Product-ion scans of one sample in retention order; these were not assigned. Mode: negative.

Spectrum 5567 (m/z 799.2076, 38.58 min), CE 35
299.1202, 100; 623.2617, 73; 624.3043, 23; 300.1521, 17; 284.1005, 15; 298.2908, 14; 313.0975, 12; 341.1160, 11; 283.0736, 10; 255.1852, 9

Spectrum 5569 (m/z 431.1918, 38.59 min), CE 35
385.1516, 100; 269.1591, 15; 178.9930, 13; 367.2395, 10; 222.9558, 4; 187.0916, 3; 298.9371, 3; 205.1877, 2; 161.0757, 2

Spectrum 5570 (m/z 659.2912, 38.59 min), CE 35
615.3508, 100; 365.1185, 78; 641.0458, 69; 497.1174, 54; 585.3646, 40; 509.0635, 38; 479.0901, 37; 417.2305, 34; 573.2617, 25; 480.8047, 22

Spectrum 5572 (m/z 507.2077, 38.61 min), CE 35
461.3693, 100; 489.2542, 8; 335.0819, 6; 447.2876, 4; 174.9674, 3; 156.9019, 2

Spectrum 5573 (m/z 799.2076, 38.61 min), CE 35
299.1288, 100; 623.2576, 56; 624.2866, 19; 300.1546, 16; 298.2791, 12; 284.1819, 10; 313.0982, 9; 341.1863, 8; 283.0517, 8; 255.0876, 7

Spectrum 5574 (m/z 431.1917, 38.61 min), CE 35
385.1751, 100; 178.9988, 9; 269.1347, 9; 367.2448, 8; 205.1862, 3; 223.1257, 3; 160.9229, 3

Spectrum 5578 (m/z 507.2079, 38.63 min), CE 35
461.3427, 100; 335.1918, 10; 489.3746, 9; 447.2146, 6; 460.6775, 4; 175.0263, 3

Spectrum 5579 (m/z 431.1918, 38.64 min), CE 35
385.1583, 100; 223.1247, 4; 178.9605, 4; 205.1820, 3; 367.2180, 3; 161.0060, 3; 269.0828, 2; 153.0725, 2

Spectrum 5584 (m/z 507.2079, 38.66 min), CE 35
461.2555, 100; 335.1097, 9; 489.3643, 6

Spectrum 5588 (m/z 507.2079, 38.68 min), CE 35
335.0890, 100; 461.2580, 47; 489.3624, 42; 175.0182, 34; 462.3210, 33; 490.4047, 31; 447.2234, 21; 336.1973, 14; 472.1888, 9; 471.4028, 9

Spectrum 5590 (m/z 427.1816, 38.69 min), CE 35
265.1384, 100; 318.8950, 42; 383.3363, 40; 223.0403, 31; 295.1261, 18; 234.0926, 17; 239.2941, 17; 185.2142, 15; 380.7765, 14; 381.4166, 13

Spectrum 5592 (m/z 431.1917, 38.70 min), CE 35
386.2094, 100; 385.1656, 20; 414.0053, 3

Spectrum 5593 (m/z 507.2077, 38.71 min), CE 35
335.1118, 100; 461.2860, 89; 489.2597, 53; 447.3269, 36; 462.3255, 30; 174.9140, 29; 490.4229, 24; 157.0909, 17; 336.2414, 16; 337.1021, 10

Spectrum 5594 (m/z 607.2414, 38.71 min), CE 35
589.4106, 100; 547.5165, 37; 563.4152, 29; 335.2609, 25; 561.4781, 21; 527.4843, 20; 519.3096, 20; 577.5748, 14; 501.3488, 14; 588.2254, 11

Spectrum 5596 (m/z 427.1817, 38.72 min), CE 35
381.2348, 100

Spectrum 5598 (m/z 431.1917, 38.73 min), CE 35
386.1767, 100; 385.2074, 75; 224.0175, 4; 223.0394, 4; 205.0697, 3; 161.0438, 3

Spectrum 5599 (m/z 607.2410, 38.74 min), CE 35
589.3657, 100; 561.2343, 17; 563.3604, 14; 535.5247, 12; 547.4109, 11; 588.2349, 11; 527.3884, 9; 577.5330, 9; 545.6296, 8; 431.2492, 6

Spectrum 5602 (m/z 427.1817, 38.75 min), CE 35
381.2980, 100

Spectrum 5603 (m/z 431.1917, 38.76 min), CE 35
385.1654, 100; 386.1583, 53; 223.0195, 3

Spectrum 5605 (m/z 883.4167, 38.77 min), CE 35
674.4018, 100; 837.2035, 64; 692.2408, 47; 865.5467, 38; 839.2951, 38; 747.3909, 36; 550.2687, 22; 443.5361, 16; 730.8402, 16; 364.0712, 15

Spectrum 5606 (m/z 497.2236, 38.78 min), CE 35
321.2777, 100; 479.3375, 85; 437.2952, 58; 365.2187, 43; 174.9904, 25; 438.3311, 25; 160.9692, 24; 417.3455, 19; 480.4565, 14; 322.3024, 13

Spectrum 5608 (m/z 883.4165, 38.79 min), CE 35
674.2869, 100; 839.3934, 73; 865.2918, 69; 692.1965, 55; 747.3363, 47; 837.2509, 36; 838.2543, 30; 661.2945, 25; 507.2354, 21; 751.6104, 20

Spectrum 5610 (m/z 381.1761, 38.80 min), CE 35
249.1128, 100; 160.9751, 11

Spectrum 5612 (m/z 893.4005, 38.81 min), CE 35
849.3790, 100; 875.1400, 75; 777.5469, 67; 714.2866, 62; 872.8569, 53; 856.8413, 46; 507.3008, 38; 379.1161, 33; 699.5053, 29; 543.2775, 28

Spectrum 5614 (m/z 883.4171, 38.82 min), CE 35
674.3157, 100; 692.2391, 73; 839.3952, 50; 707.5068, 36; 497.2946, 34; 660.3002, 32; 865.4754, 28; 689.2540, 26; 833.5724, 25; 706.8117, 24

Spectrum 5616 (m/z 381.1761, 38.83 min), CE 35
249.1240, 100; 160.9978, 10

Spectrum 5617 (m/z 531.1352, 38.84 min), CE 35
487.1796, 100; 513.2841, 50; 485.2419, 34; 355.2267, 32; 369.0308, 14; 253.2546, 14; 469.1993, 14; 399.2294, 10; 461.3815, 8; 447.2905, 8

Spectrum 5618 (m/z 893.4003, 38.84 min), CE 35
849.1753, 100; 507.2166, 79; 777.4544, 42; 875.4775, 37; 717.4466, 33; 847.1314, 32; 805.4155, 30; 497.5420, 23; 807.1448, 21; 830.3069, 21

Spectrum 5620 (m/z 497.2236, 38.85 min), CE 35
479.3652, 100; 321.2469, 86; 365.2899, 60; 437.3716, 57; 451.3080, 32; 461.3119, 25; 174.9886, 23; 160.9800, 19; 156.9172, 19; 379.0844, 18

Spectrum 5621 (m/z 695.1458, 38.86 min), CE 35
518.5930, 100; 676.1536, 52; 677.5286, 51; 517.7847, 40; 415.2471, 36; 650.7115, 30; 633.4802, 26; 533.1798, 25; 486.3556, 25; 575.1162, 20

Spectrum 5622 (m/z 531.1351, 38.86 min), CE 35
487.3654, 100; 369.2444, 86; 513.1107, 75; 355.2203, 70; 485.3538, 41; 469.1360, 24; 447.2855, 14; 495.4564, 13; 337.3232, 13; 380.0319, 12

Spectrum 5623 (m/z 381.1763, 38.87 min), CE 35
249.1850, 100; 160.9983, 11; 233.1301, 3

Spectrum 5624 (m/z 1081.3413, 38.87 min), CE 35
1050.7937, 100; 1051.7565, 30; 1045.6499, 28; 773.5406, 22; 390.3344, 19; 561.3473, 17; 963.5175, 10; 1037.4155, 7

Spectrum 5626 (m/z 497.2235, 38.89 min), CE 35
321.2374, 100; 479.3631, 94; 365.2723, 94; 437.2745, 62; 174.9770, 36; 451.1929, 29; 156.9608, 24; 461.4426, 21; 160.9344, 21; 379.4552, 11

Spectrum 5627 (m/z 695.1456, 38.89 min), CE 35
676.8415, 100; 519.4507, 96; 518.2759, 84; 634.5319, 71; 596.6854, 55; 511.1642, 54; 651.3940, 53; 630.2917, 46; 571.5064, 40; 417.2587, 37

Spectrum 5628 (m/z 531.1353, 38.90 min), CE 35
487.2699, 100; 355.2488, 8; 513.1825, 5; 485.2764, 3

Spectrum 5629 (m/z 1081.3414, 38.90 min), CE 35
1019.5126, 100; 1061.8419, 91; 1051.7739, 80; 1020.2693, 38; 1018.2451, 36; 1037.6033, 33; 1034.7395, 18

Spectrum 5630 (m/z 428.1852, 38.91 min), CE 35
382.3767, 100; 266.1464, 48; 384.2864, 32; 283.1436, 20; 381.7653, 20; 395.1277, 17; 265.1236, 17; 202.9146, 15; 284.1932, 11; 353.2391, 7

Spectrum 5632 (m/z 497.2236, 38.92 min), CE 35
479.4153, 100; 321.3484, 74; 437.2669, 53; 365.1881, 37; 451.3337, 29; 175.0285, 19; 461.4093, 19; 156.9956, 16; 417.4304, 14; 161.0756, 8

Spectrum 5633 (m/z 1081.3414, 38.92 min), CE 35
907.5842, 100; 610.4708, 61; 710.5950, 30; 561.2919, 27; 1063.4424, 21; 940.4382, 15

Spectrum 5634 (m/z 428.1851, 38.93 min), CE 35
382.2150, 100; 384.3019, 39; 253.1565, 29; 265.9334, 28; 381.1404, 21; 368.1237, 18; 204.8557, 14; 411.0751, 11; 413.1179, 11; 347.9147, 8

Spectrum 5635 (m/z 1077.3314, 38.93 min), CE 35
724.3306, 100; 907.3405, 97; 1046.8245, 57; 712.5787, 39; 654.0295, 34; 707.6484, 23

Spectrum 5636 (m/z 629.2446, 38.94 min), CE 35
291.2672, 100; 443.2706, 65; 273.2103, 64; 337.0905, 32; 611.4424, 15; 445.2700, 7; 235.1492, 6; 319.0101, 6; 509.3281, 5; 355.1901, 5

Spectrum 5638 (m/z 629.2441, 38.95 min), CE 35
291.3121, 100; 443.2234, 72; 273.2327, 50; 337.1486, 19; 277.0996, 8; 611.4402, 8; 497.3862, 7; 192.9981, 6; 235.1330, 5; 509.1603, 4

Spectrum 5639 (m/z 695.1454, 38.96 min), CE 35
651.3878, 100; 677.4863, 92; 492.2822, 78; 601.5174, 77; 621.3354, 67; 419.2210, 57; 235.0488, 55; 520.4647, 52; 632.5009, 49; 660.7225, 48

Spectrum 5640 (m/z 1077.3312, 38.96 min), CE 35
1058.8800, 100; 577.2579, 79; 768.6836, 69; 900.6440, 43; 585.4310, 38; 584.7859, 37; 724.4669, 34; 541.6960, 26; 498.1439, 20; 1028.5981, 19

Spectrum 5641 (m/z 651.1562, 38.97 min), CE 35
447.2480, 100; 489.1782, 49; 285.1645, 27; 327.1511, 8; 488.3431, 7; 606.4377, 4; 591.2427, 4; 429.3069, 3

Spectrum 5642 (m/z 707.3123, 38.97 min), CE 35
689.3738, 100; 645.4887, 58; 531.3389, 38; 539.3475, 31; 643.3130, 29; 647.4210, 26; 611.6616, 24; 621.1965, 20; 471.2997, 19; 687.6108, 18

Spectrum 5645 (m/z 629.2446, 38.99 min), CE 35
291.2094, 100; 443.2510, 69; 273.2705, 52; 337.2272, 28; 611.4282, 21; 277.0457, 10; 235.1684, 9; 355.2678, 8; 193.0731, 5; 497.5646, 5

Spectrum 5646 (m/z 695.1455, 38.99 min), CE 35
651.3930, 100; 486.2692, 65; 487.2437, 62; 677.3561, 44; 652.2671, 36; 680.3600, 36; 678.2732, 35; 579.6341, 33; 444.1965, 26; 441.0323, 25

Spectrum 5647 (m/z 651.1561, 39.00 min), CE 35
447.1962, 100; 489.1644, 55; 285.1140, 26; 327.0800, 8; 488.1610, 5; 606.3704, 4; 591.2900, 3; 429.1640, 2

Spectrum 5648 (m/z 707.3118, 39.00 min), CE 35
689.6909, 100; 469.1793, 34; 663.1254, 31; 645.4664, 30; 647.1545, 29; 503.3326, 21; 399.0732, 21; 611.6660, 18; 325.2399, 18; 677.3170, 17

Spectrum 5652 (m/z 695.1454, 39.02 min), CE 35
651.6288, 100; 677.4079, 96; 663.0822, 64; 487.2954, 49; 486.1641, 44; 419.3283, 42; 519.3329, 42; 313.1697, 35; 514.1753, 25; 562.3234, 24

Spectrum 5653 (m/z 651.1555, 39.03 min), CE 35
447.1617, 100; 489.1886, 53; 285.0233, 30; 327.1982, 7; 488.3346, 6; 606.3693, 6; 591.2139, 4; 429.2699, 3

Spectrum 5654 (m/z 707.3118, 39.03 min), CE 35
689.2866, 100; 545.4007, 50; 485.1600, 39; 621.4297, 38; 444.9897, 33; 299.1643, 31; 511.0696, 30; 417.0999, 25; 663.6931, 23; 643.3677, 23

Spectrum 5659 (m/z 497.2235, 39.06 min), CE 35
306.1514, 100; 437.3106, 50; 321.2395, 47; 479.2441, 46; 322.1960, 40; 480.3783, 28; 174.9820, 20; 438.3313, 16; 365.3773, 14; 461.3359, 12

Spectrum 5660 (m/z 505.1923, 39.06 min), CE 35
459.1562, 100; 487.1983, 25; 325.1266, 18; 445.2790, 13; 175.0523, 9; 461.3141, 5; 486.1881, 5; 234.8608, 5; 293.2155, 4; 220.8475, 4

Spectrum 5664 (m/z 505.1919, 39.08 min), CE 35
459.1666, 100; 325.1789, 16; 487.2288, 14; 445.2115, 5; 161.0021, 3; 343.0829, 3; 221.0605, 3; 175.0279, 3; 235.2646, 2; 193.2209, 2

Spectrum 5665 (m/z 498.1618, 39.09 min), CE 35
306.1381, 100; 321.2184, 72; 479.2769, 72; 437.4101, 69; 480.3331, 49; 322.2498, 31; 174.8598, 27; 451.3758, 22; 417.3634, 20; 438.3496, 16

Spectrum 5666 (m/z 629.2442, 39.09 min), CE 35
291.2146, 100; 443.1704, 61; 273.1991, 50; 337.1826, 25; 444.1611, 20; 292.2430, 15; 611.2980, 13; 235.1369, 11; 193.1162, 7; 457.2716, 5

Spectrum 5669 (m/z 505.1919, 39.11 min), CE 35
459.1530, 100; 487.2948, 36; 325.1528, 24; 445.3531, 11; 343.1198, 6; 337.1097, 6; 310.9884, 5; 220.8445, 5; 461.2521, 5; 193.0921, 4

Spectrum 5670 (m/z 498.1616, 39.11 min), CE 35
306.1990, 100; 479.3112, 82; 321.3373, 76; 437.2562, 41; 322.2631, 31; 174.9724, 30; 480.3557, 30; 438.2434, 25; 461.4580, 24; 462.3793, 13

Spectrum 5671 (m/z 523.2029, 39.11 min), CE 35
505.2927, 100; 504.4290, 75; 391.3303, 43; 477.4189, 37; 361.2706, 36; 479.4301, 34; 199.1809, 28; 403.4110, 26; 461.1375, 25; 508.3130, 18

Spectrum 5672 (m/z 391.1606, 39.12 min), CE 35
345.2678, 100; 333.2480, 7; 373.1585, 4; 343.2080, 3; 361.1623, 2; 267.1912, 2

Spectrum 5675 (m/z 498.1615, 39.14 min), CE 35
306.2354, 100; 321.1684, 52; 437.2932, 51; 322.1370, 40; 479.2797, 36; 480.3297, 25; 174.8758, 19; 438.2273, 19; 461.2784, 18; 365.3166, 11

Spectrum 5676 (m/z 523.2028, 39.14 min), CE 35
505.4972, 100; 504.2112, 64; 361.3312, 38; 391.3349, 36; 400.2812, 31; 199.1331, 28; 343.3309, 28; 463.5383, 19; 487.5706, 18; 301.3709, 16

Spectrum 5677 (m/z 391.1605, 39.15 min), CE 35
345.1741, 100; 373.1626, 6; 333.1502, 5; 343.2326, 4; 347.2510, 3

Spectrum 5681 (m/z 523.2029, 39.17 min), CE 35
505.3627, 100; 504.3765, 32; 463.4993, 30; 391.4547, 19; 361.0848, 11; 481.5545, 11; 486.6908, 10; 373.2423, 9; 479.2935, 6; 199.0129, 5

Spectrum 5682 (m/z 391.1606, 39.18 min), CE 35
345.1435, 100; 373.3042, 3; 333.2961, 3

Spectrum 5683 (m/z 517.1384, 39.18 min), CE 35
249.0847, 100; 473.2452, 69; 189.0763, 61; 211.0503, 52; 475.2851, 27; 166.9433, 25; 283.1824, 21; 169.1268, 15; 204.9185, 13; 192.9186, 11

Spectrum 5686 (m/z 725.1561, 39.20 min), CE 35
519.2700, 100; 563.3790, 61; 681.2590, 59; 707.3203, 36; 693.2283, 29; 639.4257, 22; 630.3022, 21; 623.4208, 20; 706.3834, 19; 692.2643, 16

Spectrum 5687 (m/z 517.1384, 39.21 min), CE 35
249.1544, 100; 211.0549, 92; 473.3282, 73; 189.0701, 68; 341.2620, 47; 283.0511, 37; 337.3452, 30; 499.1483, 29; 205.1310, 26; 193.0772, 15

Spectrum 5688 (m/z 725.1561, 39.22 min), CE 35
563.3029, 100; 682.3777, 72; 681.3979, 70; 708.4733, 65; 707.1116, 59; 623.2623, 57; 564.3412, 46; 519.2603, 38; 664.2967, 32; 689.1894, 30

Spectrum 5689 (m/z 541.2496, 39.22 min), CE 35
405.2263, 100; 532.0692, 99; 523.4256, 81; 365.2800, 73; 497.4136, 64; 521.3745, 46; 379.3038, 43; 455.3602, 42; 507.3179, 37; 426.3584, 33

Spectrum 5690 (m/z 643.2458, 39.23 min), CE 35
467.2927, 100; 563.3776, 60; 625.4203, 36; 590.5346, 23; 378.2611, 20; 488.9351, 18; 556.6497, 17; 599.2853, 17; 337.3398, 16; 614.9592, 15

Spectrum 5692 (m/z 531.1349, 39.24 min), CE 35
399.3337, 100; 495.3116, 68; 485.3165, 66; 487.2062, 53; 369.2768, 51; 512.3668, 42; 385.2801, 40; 355.1123, 39; 453.4238, 39; 501.3516, 36

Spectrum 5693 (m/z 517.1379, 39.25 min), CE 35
211.0747, 100; 249.1330, 94; 189.1273, 87; 283.1714, 47; 473.3481, 45; 193.0009, 42; 205.0661, 18; 167.0127, 14; 499.4406, 12; 266.9915, 12

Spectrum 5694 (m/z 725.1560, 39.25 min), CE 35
520.2423, 100; 681.2505, 98; 707.3741, 89; 675.4186, 82; 623.2978, 77; 682.2544, 77; 563.2886, 68; 564.3253, 67; 708.2007, 64; 639.2719, 53

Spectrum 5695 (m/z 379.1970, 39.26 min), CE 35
217.2047, 100; 361.2638, 94; 333.2593, 20; 335.2020, 13; 199.1820, 11; 319.2767, 9; 289.2905, 6; 343.2411, 4; 259.2411, 3; 269.3383, 3

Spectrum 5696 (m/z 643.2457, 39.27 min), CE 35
625.3430, 100; 467.3477, 66; 541.1381, 22; 551.3323, 17; 595.0007, 17; 210.9255, 14; 599.4005, 12; 495.1642, 12; 611.3091, 12; 481.2965, 11

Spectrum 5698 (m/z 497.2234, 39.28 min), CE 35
451.2799, 100; 479.2359, 69; 321.2425, 56; 437.3127, 42; 461.2989, 19; 417.2813, 19; 161.0925, 12; 175.0201, 11; 335.2071, 10; 379.3429, 9

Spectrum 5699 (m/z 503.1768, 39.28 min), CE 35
355.1321, 100; 485.1340, 50; 337.1141, 44; 457.3209, 26; 459.2940, 20; 193.0714, 18; 299.1798, 17; 327.2632, 13; 399.1655, 12; 443.0889, 11

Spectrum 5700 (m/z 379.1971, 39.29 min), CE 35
217.1862, 100; 361.2041, 92; 319.1847, 16; 333.2156, 16; 199.1622, 7; 343.2695, 6; 335.1621, 3

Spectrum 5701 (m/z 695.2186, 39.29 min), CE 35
339.2139, 100; 327.1478, 96; 309.1661, 42; 324.1507, 38; 651.3394, 13; 312.2020, 8; 486.1227, 7; 297.1817, 5; 677.1773, 5; 357.1606, 5

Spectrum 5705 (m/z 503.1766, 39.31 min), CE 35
355.1192, 100; 337.1160, 87; 485.3057, 68; 457.2790, 36; 459.2604, 31; 193.0287, 19; 327.1246, 18; 443.2004, 18; 299.0740, 18; 399.1143, 17

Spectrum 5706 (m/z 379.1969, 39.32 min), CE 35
217.1968, 100; 361.2604, 92; 333.3520, 17; 319.2092, 12; 126.9644, 4; 289.1545, 4; 169.1108, 3; 343.2986, 3; 334.8111, 3; 362.2657, 2

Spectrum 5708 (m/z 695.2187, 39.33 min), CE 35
339.1824, 100; 327.1569, 84; 309.2202, 37; 324.1535, 28; 312.2027, 7; 486.2675, 6; 297.1232, 6; 337.0936, 5; 651.3400, 4; 294.1366, 4

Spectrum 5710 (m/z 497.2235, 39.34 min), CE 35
451.3244, 100; 437.1405, 69; 321.2559, 57; 479.3463, 45; 175.0446, 22; 461.3943, 16; 160.9499, 16; 379.2797, 8; 389.9820, 7; 417.4368, 7

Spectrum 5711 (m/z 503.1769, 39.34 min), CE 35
355.1645, 100; 485.2909, 62; 337.1844, 45; 459.2538, 36; 299.1340, 35; 443.2062, 28; 193.0346, 26; 457.3055, 26; 327.2266, 25; 174.9271, 16

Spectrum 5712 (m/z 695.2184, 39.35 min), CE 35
339.1515, 100; 327.1569, 85; 309.1213, 35; 324.0956, 32; 651.3821, 17; 312.2761, 6; 294.1554, 6; 297.2574, 5; 337.2201, 4; 357.2203, 4

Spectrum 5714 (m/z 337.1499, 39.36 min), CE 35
112.9090, 100; 118.8811, 82; 100.9262, 47; 142.9809, 47; 178.9997, 36; 130.9846, 36; 173.0349, 25; 175.1380, 22; 160.9648, 21; 149.0166, 14

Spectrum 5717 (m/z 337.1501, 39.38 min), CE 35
118.9814, 100; 112.9216, 78; 143.0160, 65; 100.9557, 56; 178.9057, 40; 175.1329, 32; 172.9963, 31; 130.8667, 28; 160.9884, 25; 293.1716, 13

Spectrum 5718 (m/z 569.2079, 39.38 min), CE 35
525.3022, 100; 509.2908, 52; 551.3034, 47; 393.3262, 25; 527.3058, 20; 507.3924, 12; 275.1692, 6; 244.9957, 6; 365.4344, 6; 549.3364, 5

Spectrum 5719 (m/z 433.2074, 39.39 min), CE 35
388.3220, 100; 387.2400, 22; 417.2415, 16; 416.4134, 15; 391.1507, 13; 415.7468, 9; 390.3106, 9; 376.1067, 4; 402.2076, 3; 371.9433, 3

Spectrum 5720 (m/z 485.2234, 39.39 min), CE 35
439.2536, 100; 441.2020, 8; 467.1597, 3; 449.3436, 3; 417.4785, 2

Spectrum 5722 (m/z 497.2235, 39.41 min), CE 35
306.1610, 100; 479.2764, 35; 321.2307, 34; 437.2350, 26; 438.2511, 14; 480.1584, 13; 175.0613, 12; 379.3437, 10; 435.2103, 10; 417.2507, 8

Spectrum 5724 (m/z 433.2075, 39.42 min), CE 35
387.2290, 100; 388.3366, 69; 391.4127, 5; 415.1891, 4; 271.0630, 3; 416.3415, 3; 375.1985, 2

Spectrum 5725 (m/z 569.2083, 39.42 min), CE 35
525.3139, 100; 551.3375, 76; 509.3217, 47; 393.2567, 31; 527.3989, 22; 407.1717, 11; 375.3094, 9; 523.3094, 8; 365.2773, 7; 325.3168, 7

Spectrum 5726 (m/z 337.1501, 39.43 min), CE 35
118.9996, 100; 112.9964, 96; 142.9148, 60; 100.9069, 59; 173.0990, 39; 178.9926, 36; 175.0467, 34; 130.8805, 31; 161.0170, 15; 148.9313, 10

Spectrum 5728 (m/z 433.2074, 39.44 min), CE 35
387.2750, 100

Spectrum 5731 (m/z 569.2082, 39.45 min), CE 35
525.3972, 100; 551.4038, 33; 509.2957, 18; 393.4353, 16; 527.3376, 10; 407.4000, 5; 550.3052, 5; 523.2173, 4; 425.1031, 4; 521.2684, 3

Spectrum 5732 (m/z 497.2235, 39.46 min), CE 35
306.1752, 100; 321.3168, 26; 479.2553, 19; 437.1103, 13; 174.8273, 9; 480.3690, 7; 272.2133, 5; 417.3663, 4; 288.1358, 4; 460.6956, 4

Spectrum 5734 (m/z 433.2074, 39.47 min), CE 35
387.2104, 100

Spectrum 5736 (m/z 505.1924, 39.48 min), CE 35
459.1581, 100; 487.3535, 20; 486.2835, 16; 445.1756, 15; 174.9383, 8; 457.9851, 6; 460.3034, 5; 461.2016, 5; 272.0833, 4; 157.0781, 3

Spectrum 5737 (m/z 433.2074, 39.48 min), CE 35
388.3282, 100; 387.2786, 96; 415.9959, 7; 415.1899, 5; 390.3539, 5; 391.2859, 3; 254.0587, 2; 252.9956, 2; 346.7595, 2

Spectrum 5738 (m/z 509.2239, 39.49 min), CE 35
464.3608, 100; 491.3096, 31; 333.2758, 19; 175.0552, 14; 492.2899, 12; 449.2473, 11; 463.3325, 9; 450.3367, 7; 448.4211, 5; 403.1901, 5

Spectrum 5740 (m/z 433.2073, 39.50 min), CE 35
387.2108, 100

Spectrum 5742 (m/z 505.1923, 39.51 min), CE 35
459.2031, 100; 486.2510, 11; 487.3777, 6; 387.2118, 3; 337.2872, 3; 445.3877, 2; 175.0139, 2

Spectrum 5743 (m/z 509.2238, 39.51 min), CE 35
464.3487, 100; 463.5649, 22; 491.4369, 14; 333.2503, 9; 174.9108, 8; 492.3206, 7; 449.4307, 7; 450.2881, 4; 466.0298, 4; 392.2065, 4

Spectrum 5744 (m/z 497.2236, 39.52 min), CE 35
453.2952, 100; 306.1297, 39; 463.4177, 25; 307.2578, 25; 480.2657, 18; 322.2766, 14; 438.3743, 10; 461.2694, 8; 462.2992, 6; 481.3191, 4

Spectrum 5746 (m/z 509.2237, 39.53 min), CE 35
464.3420, 100; 463.2658, 25; 491.2640, 14; 449.2665, 4; 450.3697, 4; 492.3214, 3; 391.3272, 2; 403.1709, 2; 334.3455, 2

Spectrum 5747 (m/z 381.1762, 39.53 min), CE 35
249.1000, 100; 176.9622, 51; 160.9850, 11; 233.0677, 3

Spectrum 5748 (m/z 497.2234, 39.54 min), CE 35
453.2818, 100; 306.1263, 20; 463.4079, 19; 307.1962, 16; 480.3207, 12; 462.8037, 10; 322.2615, 9; 438.2686, 6; 461.2213, 5; 174.9833, 4

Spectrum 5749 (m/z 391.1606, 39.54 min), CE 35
345.1935, 100; 373.2708, 4; 333.2217, 2

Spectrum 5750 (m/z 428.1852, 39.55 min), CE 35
382.3099, 100; 306.1371, 6; 327.0839, 4; 350.0848, 4; 249.1424, 4; 248.0185, 3; 362.0695, 3; 414.0332, 3; 383.6846, 3; 310.8546, 3

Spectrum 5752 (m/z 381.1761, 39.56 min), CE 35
249.1956, 100; 177.0475, 33; 161.0183, 10; 233.1442, 2; 293.0572, 2

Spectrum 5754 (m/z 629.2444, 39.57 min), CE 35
291.1865, 100; 443.2590, 92; 273.1545, 82; 337.2192, 44; 484.4092, 22; 611.1669, 22; 483.3691, 17; 457.2274, 13; 525.8870, 13; 235.1240, 9

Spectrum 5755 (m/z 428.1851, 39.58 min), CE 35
382.2435, 100; 381.1531, 48; 253.2053, 7; 384.0196, 6; 350.3210, 3; 137.0442, 3; 204.2135, 2; 267.0079, 2; 341.3327, 2; 297.2962, 2

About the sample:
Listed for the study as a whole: Petroselinum crispum, blank sample
MS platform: LTQ-FT (Thermo Fisher Scientific)
This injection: cultivar: Paramount; organism: Petroselinum crispum; treatment: cultivation shelf grown; tissue: shoot
Dataset: LC-MS analysis of parsley
Repository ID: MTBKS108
